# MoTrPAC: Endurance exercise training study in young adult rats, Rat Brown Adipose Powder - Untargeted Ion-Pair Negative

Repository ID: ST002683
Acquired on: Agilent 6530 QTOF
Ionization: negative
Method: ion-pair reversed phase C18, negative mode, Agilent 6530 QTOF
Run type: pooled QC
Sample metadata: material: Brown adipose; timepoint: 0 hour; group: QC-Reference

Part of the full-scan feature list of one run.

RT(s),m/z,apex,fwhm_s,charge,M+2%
836,530.999,1.7e3,7,-,-
837,498.292,3.0e3,9,-,-
837,1143.052,2.6e3,5,-,-
837,1047.047,2.3e3,14,-,-
837,1169.059,2.3e3,9,-,-
837,1189.061,2.3e3,14,-,-
837,1129.054,2.2e3,11,-,-
837,1111.051,2.2e3,11,-,-
837,1055.050,2.2e3,10,-,-
837,1043.045,2.1e3,9,-,-
837,1121.050,2.1e3,8,-,-
837,1149.058,2.1e3,8,-,-
837,1083.053,2.0e3,11,-,-
837,544.279,2.0e3,8,-,-
837,1115.053,2.0e3,14,-,-
837,1057.046,2.0e3,6,-,-
837,1179.053,1.9e3,13,-,-
837,1027.042,1.9e3,17,-,-
837,1041.046,1.8e3,8,-,-
837,820.056,1.7e3,6,-,-
837,1013.037,1.7e3,12,-,-
838,1147.057,2.6e3,13,-,-
840,700.998,2.2e3,8,-,-
840,691.001,1.9e3,8,-,-
841,854.009,2.0e3,15,-,-
841,999.005,1.8e3,7,-,-
842,171.131,5.6e3,5,-,-
843,1122.977,4.5e3,8,-,-
843,132.919,3.7e3,6,-,-
843,1081.011,3.2e3,6,-,-
843,1145.010,3.2e3,8,-,-
843,1103.001,3.1e3,11,-,-
843,1171.018,2.8e3,6,-,-
843,1099.017,2.6e3,6,-,-
843,1033.009,2.4e3,6,-,-
843,1047.007,2.4e3,6,-,-
843,977.003,1.9e3,6,-,-
844,143.985,2.5e3,30,-,-
844,391.269,2.5e3,12,-,-
844,225.915,2.3e3,20,-,-
844,1194.027,2.0e3,6,-,-
844,869.228,1.9e3,13,-,-
844,726.996,1.8e3,5,-,-
845,1117.011,3.2e3,12,-,-
845,1057.010,2.8e3,7,-,-
845,1024.004,2.3e3,5,-,-
845,1004.013,2.3e3,8,-,-
845,1142.027,2.0e3,7,-,-
845,912.985,1.9e3,34,-,-
845,966.998,1.9e3,6,-,-
845,1028.015,1.8e3,8,-,-
846,1170.998,3.3e3,36,-,-
846,1129.003,3.2e3,8,-,-
846,1124.153,2.4e3,21,-,-
846,783.042,2.1e3,8,-,-
846,992.006,1.9e3,5,-,-
847,1152.998,3.5e3,36,-,-
847,1157.009,3.4e3,12,-,-
847,1150.999,3.1e3,33,-,-
847,1036.999,2.5e3,11,-,-
847,1086.006,2.4e3,9,-,-
847,914.985,1.9e3,33,-,-
848,1064.991,3.4e3,31,-,-
848,1118.997,3.3e3,33,-,-
848,449.312,3.1e3,4,-,-
848,1052.992,3.1e3,33,-,-
848,1094.994,3.0e3,36,-,-
848,996.998,2.6e3,7,-,-
848,938.985,2.5e3,14,-,-
848,924.981,2.4e3,32,-,-
848,869.015,2.2e3,23,-,-
848,948.009,2.1e3,10,-,-
848,954.207,2.0e3,18,-,-
848,834.006,1.8e3,12,-,-
849,1122.968,5.5e3,21,-,-
849,1110.996,3.9e3,31,-,-
849,1184.999,3.6e3,33,-,-
849,467.264,3.5e3,19,-,-
849,1168.999,3.4e3,32,-,-
849,1088.991,3.4e3,32,-,-
849,1134.995,3.3e3,28,-,-
849,1026.989,3.1e3,34,-,-
849,1087.003,3.1e3,11,1,-
849,1042.990,3.0e3,34,-,-
849,472.239,3.0e3,19,-,-
849,1010.990,2.8e3,28,-,-
849,1016.993,2.6e3,23,-,-
849,942.987,2.2e3,26,-,-
849,994.007,1.9e3,10,-,-
849,922.012,1.7e3,13,-,-
850,1037.983,6.5e3,35,-,-
850,132.919,4.7e3,51,-,-
850,1160.996,4.2e3,28,-,-
850,1096.992,3.7e3,30,-,-
850,1058.991,3.5e3,32,-,-
850,1072.995,3.4e3,27,-,-
850,1046.992,3.0e3,33,-,-
850,1048.991,2.8e3,12,-,-
850,910.967,2.7e3,23,-,-
850,1039.180,2.5e3,21,-,-
850,966.988,2.3e3,23,-,-
850,936.980,1.8e3,6,-,-
851,1174.998,3.5e3,32,-,-
851,970.993,2.5e3,35,-,-
851,930.001,2.1e3,16,-,-
851,924.012,1.8e3,9,-,-
852,283.124,7.3e3,8,-,-
852,1194.999,3.8e3,31,-,-
852,295.123,3.7e3,11,-,-
852,1092.997,3.7e3,35,-,-
852,1130.996,3.7e3,13,-,-
852,1116.994,3.6e3,30,-,-
852,1115.010,3.6e3,19,-,-
852,1162.995,3.6e3,13,-,-
852,1148.996,3.4e3,29,-,-
852,1144.996,3.3e3,33,-,-
852,1158.992,3.3e3,5,-,-
852,896.962,2.5e3,28,-,-
853,952.996,6.1e3,24,-,-
853,1156.998,3.7e3,31,-,-
853,1178.995,3.6e3,27,-,-
853,1193.000,3.6e3,33,-,-
853,1112.996,3.6e3,21,-,-
853,1136.995,3.6e3,32,-,-
853,1166.999,3.5e3,30,-,-
853,1066.990,3.5e3,33,-,-
853,1054.995,3.4e3,33,-,-
853,1078.996,3.4e3,29,-,-
853,1100.992,3.4e3,33,-,-
853,1124.995,3.3e3,31,-,-
853,1040.989,3.3e3,29,-,-
853,1187.000,3.2e3,33,-,-
853,1044.993,3.1e3,33,-,-
853,996.986,3.0e3,33,-,-
853,1070.995,3.0e3,32,-,-
853,1056.993,2.9e3,31,-,-
853,311.208,2.4e3,5,-,-
853,944.985,2.4e3,14,-,-
853,890.989,1.8e3,30,-,-
854,1090.993,3.9e3,31,-,-
854,1066.004,3.6e3,29,-,-
854,1146.990,3.5e3,32,-,-
854,1132.998,3.5e3,28,1,-
854,1106.007,3.5e3,39,-,-
854,1068.992,3.3e3,28,-,-
854,1196.998,3.3e3,24,-,-
854,1180.998,3.3e3,30,-,-
854,1026.001,3.2e3,37,-,-
854,1080.990,3.2e3,27,1,107
854,1050.991,3.1e3,33,-,-
854,1004.987,3.1e3,14,-,-
854,972.987,3.1e3,20,-,-
854,415.333,3.1e3,12,-,-
854,1130.013,3.0e3,19,-,-
854,1128.012,3.0e3,22,-,-
854,1008.986,3.0e3,25,-,-
854,1034.993,2.9e3,30,-,-
854,825.984,2.9e3,17,-,-
854,1002.992,2.7e3,30,-,-
854,1020.989,2.6e3,29,-,-
854,927.992,2.6e3,34,1,-
854,998.991,2.5e3,30,-,-
854,939.986,2.4e3,9,1,99
854,974.987,2.4e3,29,-,-
854,968.981,2.4e3,14,-,-
854,937.994,2.2e3,36,-,-
854,921.999,2.1e3,24,-,-
854,131.940,2.0e3,41,-,-
854,908.979,2.0e3,26,-,-
854,962.006,2.0e3,16,-,-
854,934.986,1.9e3,31,-,-
854,949.992,1.9e3,8,-,-
854,932.981,1.8e3,22,-,-
855,1189.001,3.5e3,32,-,-
855,992.990,3.5e3,28,1,69
855,1028.990,3.4e3,29,-,-
855,1106.995,3.3e3,33,-,-
855,1022.993,3.3e3,28,-,-
855,1094.003,3.3e3,38,-,-
855,1086.994,3.2e3,32,-,-
855,1074.991,3.2e3,32,-,-
855,1142.998,3.1e3,30,1,-
855,984.977,3.1e3,45,-,-
855,1024.991,2.8e3,38,-,-
855,988.989,2.8e3,30,-,-
855,995.986,2.8e3,8,-,-
855,900.980,2.2e3,29,-,-
855,935.995,2.1e3,39,-,-
855,932.992,2.1e3,20,-,-
855,926.985,2.0e3,30,-,-
855,902.003,1.9e3,17,-,-
855,126.983,1.8e3,23,-,-
856,1038.989,4.2e3,33,-,-
856,1164.999,3.7e3,33,-,-
856,1114.993,3.6e3,29,-,-
856,1042.000,3.3e3,32,-,-
856,1164.011,3.2e3,38,-,-
856,1048.005,3.1e3,18,1,-
856,1120.995,3.1e3,38,-,-
856,1030.994,3.1e3,38,1,94
856,1014.993,2.7e3,35,-,-
856,1000.002,2.7e3,45,-,-
856,976.981,2.7e3,15,-,-
856,960.988,2.4e3,30,-,-
856,950.987,2.4e3,31,-,-
856,925.994,2.3e3,38,-,-
856,911.988,2.1e3,33,-,-
856,878.001,1.9e3,17,-,-
856,917.998,1.7e3,12,-,-
857,434.268,5.8e3,7,1,-
857,484.256,4.9e3,31,-,-
857,1128.992,3.9e3,12,-,-
857,1108.009,3.9e3,40,-,-
857,1138.996,3.7e3,37,1,-
857,1108.995,3.7e3,37,-,-
857,1086.008,3.7e3,28,-,-
857,1148.010,3.7e3,38,-,-
857,1114.008,3.5e3,37,-,-
857,1176.009,3.5e3,40,1,97
857,1084.991,3.5e3,23,-,-
857,981.989,3.3e3,34,-,-
857,1076.992,3.3e3,35,1,-
857,1170.014,3.3e3,43,-,-
857,954.000,3.2e3,31,-,-
857,1104.994,3.2e3,29,-,-
857,954.993,3.2e3,21,-,-
857,1036.005,3.2e3,28,-,-
857,1058.002,3.1e3,39,-,-
857,918.984,2.8e3,31,1,71
857,295.215,2.7e3,5,-,-
857,951.996,2.7e3,32,-,-
857,962.984,2.3e3,27,-,-
857,395.130,2.3e3,17,-,-
857,498.277,2.2e3,24,-,-
857,811.970,2.2e3,19,-,-
857,948.990,2.0e3,17,-,-
857,956.996,1.9e3,19,-,-
857,895.995,1.9e3,31,-,-
857,909.998,1.8e3,18,-,-
858,231.933,6.3e3,36,-,-
858,1052.002,3.5e3,40,-,-
858,1098.996,3.5e3,31,1,-
858,1104.006,3.4e3,35,-,-
858,1190.997,3.4e3,32,1,-
858,1173.000,3.3e3,31,1,-
858,1154.009,3.3e3,29,1,103
858,974.004,3.3e3,20,-,-
858,1056.008,3.2e3,16,-,-
858,1126.995,3.2e3,35,-,-
858,1159.004,3.1e3,21,1,-
858,1092.007,3.1e3,39,-,-
858,1131.005,3.1e3,6,1,-
858,1062.992,3.0e3,23,-,-
858,939.997,2.7e3,21,-,-
858,1036.990,2.6e3,16,-,-
858,915.998,2.5e3,26,-,-
858,945.993,2.4e3,29,-,-
858,931.999,2.2e3,18,-,-
858,352.230,1.9e3,32,-,-
859,1118.004,3.8e3,35,-,-
859,1194.008,3.5e3,33,-,-
859,1023.992,3.4e3,14,-,-
859,1182.999,3.4e3,31,1,-
859,1044.002,3.4e3,28,-,-
859,1162.010,3.4e3,37,-,-
859,1016.001,3.4e3,34,-,-
859,1040.001,3.4e3,36,-,-
859,1029.998,3.3e3,23,-,-
859,1076.003,3.3e3,27,-,-
859,1088.002,3.3e3,33,-,-
859,1132.008,3.2e3,40,-,-
859,990.987,3.2e3,28,-,-
859,990.000,3.1e3,39,-,-
859,1007.999,3.0e3,39,-,-
859,456.288,3.0e3,4,-,-
859,972.001,2.9e3,26,-,-
859,1060.991,2.9e3,31,-,-
859,1012.987,2.8e3,33,-,-
859,1018.990,2.7e3,31,-,-
859,973.993,2.7e3,32,-,-
859,968.987,2.6e3,14,-,-
859,963.995,2.5e3,40,1,-
859,936.989,2.1e3,20,-,-
859,497.291,2.0e3,6,-,-
860,266.201,5.0e3,5,-,-
860,980.985,4.4e3,47,-,-
860,1054.004,4.3e3,30,-,-
860,329.194,4.0e3,5,-,-
860,1110.006,3.8e3,37,-,-
860,1118.017,3.7e3,7,-,-
860,1030.005,3.7e3,10,-,-
860,1198.009,3.6e3,43,-,-
860,1136.006,3.6e3,43,-,-
860,1003.996,3.5e3,34,-,-
860,1068.004,3.5e3,38,-,-
860,1196.013,3.5e3,44,-,-
860,1072.004,3.4e3,42,-,-
860,1140.997,3.4e3,30,1,-
860,1090.003,3.4e3,25,-,-
860,1120.004,3.3e3,33,-,-
860,1168.009,3.3e3,43,-,-
860,1182.013,3.3e3,22,-,-
860,1188.013,3.2e3,42,-,-
860,975.999,3.1e3,19,-,-
860,995.992,3.0e3,16,-,-
860,957.997,2.9e3,35,-,-
860,115.916,2.6e3,42,-,-
860,956.983,2.4e3,17,-,-
860,1004.988,2.1e3,15,-,-
860,930.991,1.9e3,27,-,-
861,1116.006,3.5e3,37,-,-
861,1022.005,3.4e3,27,-,-
861,494.314,3.3e3,31,-,-
861,468.263,3.1e3,33,-,-
861,947.995,2.6e3,31,-,-
861,1000.984,2.3e3,17,-,-
861,901.990,2.1e3,23,-,-
861,485.259,1.9e3,26,-,-
861,883.988,1.8e3,27,-,-
861,542.293,1.8e3,20,-,-
862,1061.998,4.1e3,32,-,-
862,1074.006,3.3e3,36,-,-
862,1146.009,3.2e3,45,-,-
862,1009.997,3.1e3,33,-,-
862,987.997,3.0e3,32,-,-
862,1190.012,3.0e3,44,-,-
862,1126.010,2.9e3,22,-,-
862,959.997,2.8e3,34,-,-
862,943.991,2.6e3,15,-,-
862,946.990,2.3e3,34,-,-
863,435.084,4.0e3,4,-,-
863,520.058,3.8e3,4,-,-
863,605.032,3.6e3,4,-,-
863,1006.002,3.5e3,26,-,-
863,774.980,3.5e3,4,-,-
863,1152.007,3.4e3,39,-,-
863,307.144,3.4e3,5,-,-
863,1014.000,3.2e3,44,-,-
863,1060.002,3.2e3,35,-,-
863,1098.004,3.1e3,44,-,-
863,573.288,2.8e3,28,1,-
863,933.996,2.6e3,33,-,-
863,931.985,2.5e3,11,-,-
863,1010.129,2.4e3,6,-,-
863,690.006,2.3e3,4,-,-
863,1006.986,2.3e3,11,-,-
863,913.993,2.1e3,30,-,-
863,556.257,2.1e3,7,-,-
863,917.986,1.9e3,25,-,-
863,899.989,1.8e3,31,-,-
864,567.293,6.8e3,6,-,-
864,440.141,4.8e3,5,1,-
864,1146.883,4.8e3,14,1,-
864,1123.998,3.7e3,19,-,-
864,1034.002,3.6e3,29,-,-
864,1080.005,3.4e3,35,-,-
864,1180.015,3.2e3,38,-,-
864,1064.001,3.2e3,35,-,-
864,1158.009,3.2e3,40,-,-
864,1172.011,3.1e3,26,-,-
864,969.994,2.8e3,25,-,-
864,1018.003,2.8e3,33,-,-
864,1112.988,2.6e3,12,-,-
864,887.992,2.1e3,38,-,-
864,283.253,1.9e3,11,-,-
865,1150.008,3.8e3,32,-,-
865,1122.005,3.4e3,43,-,-
865,1028.000,3.2e3,32,-,-
865,1024.001,3.2e3,25,-,-
865,998.000,3.0e3,28,-,-
865,639.035,2.8e3,11,-,-
865,1101.002,2.7e3,14,1,-
865,796.490,2.7e3,7,-,-
865,967.998,2.6e3,33,-,-
865,397.123,2.4e3,4,-,-
865,929.991,2.3e3,7,-,-
865,512.285,1.9e3,32,-,-
865,593.336,1.7e3,6,-,-
866,572.287,5.9e3,34,-,-
866,1127.112,5.3e3,9,1,35
866,1128.004,3.5e3,23,-,-
866,1138.011,3.3e3,42,-,-
866,1050.006,3.2e3,40,-,-
866,1186.012,3.2e3,40,-,-
866,1046.002,3.1e3,34,-,-
866,977.991,3.0e3,35,-,-
866,893.980,2.8e3,17,-,-
866,551.295,2.6e3,10,-,-
866,955.997,2.5e3,38,-,-
866,586.302,2.2e3,28,-,-
866,1188.155,2.0e3,11,-,-
867,1042.140,6.6e3,8,1,28
867,379.141,6.5e3,9,-,-
867,1070.002,3.7e3,37,-,-
867,1112.007,3.6e3,36,-,-
867,1096.007,3.5e3,27,-,-
867,1084.005,3.4e3,37,-,-
867,1011.996,2.8e3,35,-,-
867,949.993,2.5e3,25,-,-
867,1022.375,2.4e3,5,1,-
